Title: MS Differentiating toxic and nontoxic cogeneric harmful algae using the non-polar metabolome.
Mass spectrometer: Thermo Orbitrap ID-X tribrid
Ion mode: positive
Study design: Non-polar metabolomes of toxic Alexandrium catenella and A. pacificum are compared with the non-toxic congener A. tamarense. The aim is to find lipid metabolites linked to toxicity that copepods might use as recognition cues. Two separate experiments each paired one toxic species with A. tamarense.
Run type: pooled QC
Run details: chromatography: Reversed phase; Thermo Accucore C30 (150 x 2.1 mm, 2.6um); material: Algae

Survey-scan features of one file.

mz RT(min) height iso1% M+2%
972.801 7.73 1.4e6 - -
949.726 7.73 1.4e6 - -
940.797 7.73 8.4e5 84 -
573.488 7.73 7.3e5 - -
875.701 7.73 7.3e5 - -
1826.438 7.73 6.4e5 - -
1824.429 7.73 5.7e5 - -
1895.506 7.74 4.5e6 127 92
1845.490 7.74 3.5e6 96 84
1717.429 7.74 1.9e6 121 78
998.798 7.74 1.6e6 - -
173.448 7.74 1.4e6 - -
1843.476 7.74 1.0e6 - -
1973.544 7.74 9.7e5 - -
959.782 7.74 8.8e5 - -
960.802 7.74 8.2e5 - -
1945.522 7.75 3.9e6 125 92
1022.817 7.75 2.6e6 84 -
825.774 7.75 2.5e6 34 -
1691.413 7.75 1.1e6 123 -
495.441 7.75 8.0e5 - -
665.587 7.75 6.5e5 - -
796.739 7.75 5.8e5 - -
1919.506 7.76 4.9e6 119 -
824.771 7.76 2.7e6 - -
173.449 7.76 1.5e6 - -
881.743 7.76 1.1e6 41 -
745.632 7.76 9.9e5 - -
1825.434 7.76 9.4e5 - -
956.771 7.76 8.9e5 - -
1874.445 7.76 7.5e5 123 90
982.786 7.76 6.8e5 - -
1050.849 7.76 6.2e5 - -
1110.870 7.76 6.0e5 - -
1951.480 7.76 6.0e5 - -
1851.174 7.76 5.6e5 - -
999.741 7.77 2.7e6 72 33
836.770 7.77 2.7e6 73 19
1134.870 7.77 2.6e6 76 -
850.786 7.77 1.7e6 52 -
964.833 7.77 1.4e6 - -
623.504 7.77 1.0e6 - -
1010.817 7.77 9.1e5 77 -
950.729 7.77 8.5e5 - -
1012.833 7.77 8.2e5 - -
1009.796 7.77 7.6e5 - -
1901.465 7.77 7.3e5 - -
1924.462 7.77 6.8e5 116 -
946.788 7.78 2.2e6 - -
989.699 7.78 8.7e5 - -
1446.077 7.78 7.4e5 - -
986.817 7.79 1.2e6 92 -
930.755 7.79 6.6e5 - -
1472.093 7.80 4.6e6 97 53
1498.109 7.80 1.4e6 125 -
1597.022 7.80 6.7e5 84 -
1438.443 7.80 5.7e5 128 107
896.770 7.81 2.9e6 - -
1693.426 7.81 1.2e6 111 -
1624.041 7.81 7.5e5 - -
848.771 7.81 6.5e5 - -
926.817 7.81 4.5e6 66 -
874.698 7.81 3.6e6 30 -
797.663 7.81 3.4e6 57 19
1599.439 7.81 1.2e6 114 -
1644.416 7.81 1.1e6 - -
1643.508 7.81 1.1e6 120 72
1617.397 7.81 8.3e5 115 -
898.777 7.81 6.9e5 77 -
1642.507 7.81 6.2e5 - -
847.679 7.82 3.2e6 62 22
820.739 7.82 1.8e6 73 29
1090.880 7.82 1.5e6 74 -
804.708 7.82 1.4e6 76 17
1105.899 7.82 7.6e5 - -
1622.353 7.82 5.8e5 94 -
1025.757 7.83 9.6e5 97 -
1046.817 7.83 9.1e5 99 -
458.420 7.83 6.1e5 - -
478.389 7.84 4.0e6 30 -
492.405 7.84 1.7e6 33 -
904.775 7.85 4.4e6 65 25
946.786 7.85 2.6e6 - -
928.775 7.85 1.8e6 76 24
1160.885 7.85 1.7e6 84 43
856.739 7.85 1.4e6 67 -
925.726 7.85 1.3e6 79 30
866.781 7.85 1.0e6 84 -
1586.162 7.85 5.9e5 122 66
949.805 7.85 5.8e5 - -
932.770 7.86 2.4e6 67 18
1148.864 7.86 2.3e6 85 42
1136.885 7.86 1.6e6 92 -
975.741 7.86 1.4e6 77 33
893.800 7.86 1.2e6 - -
830.724 7.86 1.1e6 52 -
999.811 7.86 8.0e5 - -
1001.756 7.86 5.7e5 61 -
1487.200 7.86 5.6e5 74 53
906.754 7.87 2.8e6 76 -
1040.864 7.87 2.4e6 68 30
1054.880 7.87 1.6e6 65 -
880.718 7.87 1.5e6 60 21
1072.833 7.87 1.3e6 64 -
1066.880 7.87 6.5e5 89 -
849.694 7.88 3.3e6 57 16
1777.434 7.89 1.6e6 72 -
1727.417 7.89 1.3e6 - -
900.801 7.89 1.2e6 69 -
876.765 7.89 9.1e5 - -
877.769 7.89 8.9e5 - -
1625.372 7.89 8.0e5 - -
1651.387 7.89 7.8e5 - -
892.797 7.90 1.5e6 - -
1700.399 7.90 1.4e6 120 90
874.786 7.90 1.2e6 - -
1848.509 7.90 8.8e5 89 -
823.679 7.91 4.0e6 69 24
954.839 7.91 3.8e6 - -
950.817 7.91 2.7e6 46 -
1750.415 7.91 2.1e6 108 -
173.449 7.91 1.5e6 - -
935.781 7.91 1.5e6 - -
875.789 7.91 1.4e6 - -
1643.413 7.91 1.1e6 - -
1619.413 7.92 3.1e6 137 81
549.488 7.92 2.0e6 40 -
1776.431 7.92 1.2e6 - -
1724.400 7.92 1.2e6 105 -
545.457 7.92 9.5e5 - -
1674.383 7.92 8.5e5 152 -
523.472 7.92 1.9e6 38 -
173.448 7.92 1.7e6 - -
847.758 7.92 1.6e6 - -
1693.428 7.92 1.6e6 115 -
822.736 7.92 1.4e6 - -
926.781 7.92 1.3e6 57 -
595.472 7.92 9.3e5 - -
1513.463 7.92 8.7e5 79 -
887.193 7.92 6.0e5 - -
780.708 7.93 2.0e6 57 -
936.801 7.93 1.3e6 - -
899.769 7.93 1.1e6 - -
955.842 7.93 9.7e5 - -
1486.108 7.93 9.5e5 118 -
911.789 7.93 7.0e5 - -
924.802 7.94 2.3e6 54 -
901.716 7.94 1.7e6 - -
1601.179 7.94 1.6e6 43 -
898.777 7.94 1.5e6 - -
754.692 7.94 1.3e6 - -
1475.199 7.94 1.1e6 136 77
1502.218 7.94 1.0e6 - -
1797.490 7.95 2.0e6 156 -
764.749 7.95 2.0e6 64 -
846.755 7.95 1.6e6 - -
1674.457 7.95 1.4e6 107 77
877.870 7.95 1.2e6 - -
1726.411 7.95 1.1e6 - -
1718.525 7.95 6.3e5 84 -
790.765 7.96 2.0e6 52 -
851.854 7.96 1.3e6 69 -
536.438 7.96 1.1e6 - -
910.786 7.96 9.6e5 - -
1174.880 7.97 3.0e6 71 34
898.787 7.97 1.9e6 - -
1030.880 7.97 1.8e6 61 29
949.795 7.97 1.5e6 - -
766.650 7.97 1.2e6 - -
976.833 7.97 1.1e6 53 -
891.886 7.97 6.6e5 - -
865.870 7.97 5.9e5 - -
1802.446 7.97 5.8e5 126 96
755.695 7.97 5.6e5 - -
1016.864 7.98 2.7e6 78 28
1823.506 7.98 2.1e6 102 63
951.741 7.98 1.6e6 61 26
1849.520 7.98 8.0e5 100 49
941.699 7.98 6.9e5 - -
1098.849 7.98 6.5e5 83 -
1112.885 7.98 6.5e5 - -
1186.901 7.99 1.5e6 88 -
1829.466 7.99 9.6e5 76 -
974.817 7.99 7.5e5 69 -
1040.864 8.00 1.7e6 71 23
948.803 8.00 1.5e6 - -
1054.880 8.00 1.1e6 69 -
944.770 8.01 4.4e6 65 -
1162.901 8.01 2.0e6 90 -
975.741 8.01 1.5e6 58 -
1779.449 8.01 1.0e6 45 -
932.770 8.01 1.0e6 70 -
926.817 8.01 7.2e5 - -
478.389 8.02 4.5e6 30 -
492.405 8.02 1.7e6 - -
902.760 8.02 6.6e5 56 -
858.755 8.02 6.4e5 - -
980.864 8.03 3.3e6 75 29
901.726 8.03 2.6e6 61 24
924.802 8.03 1.6e6 62 -
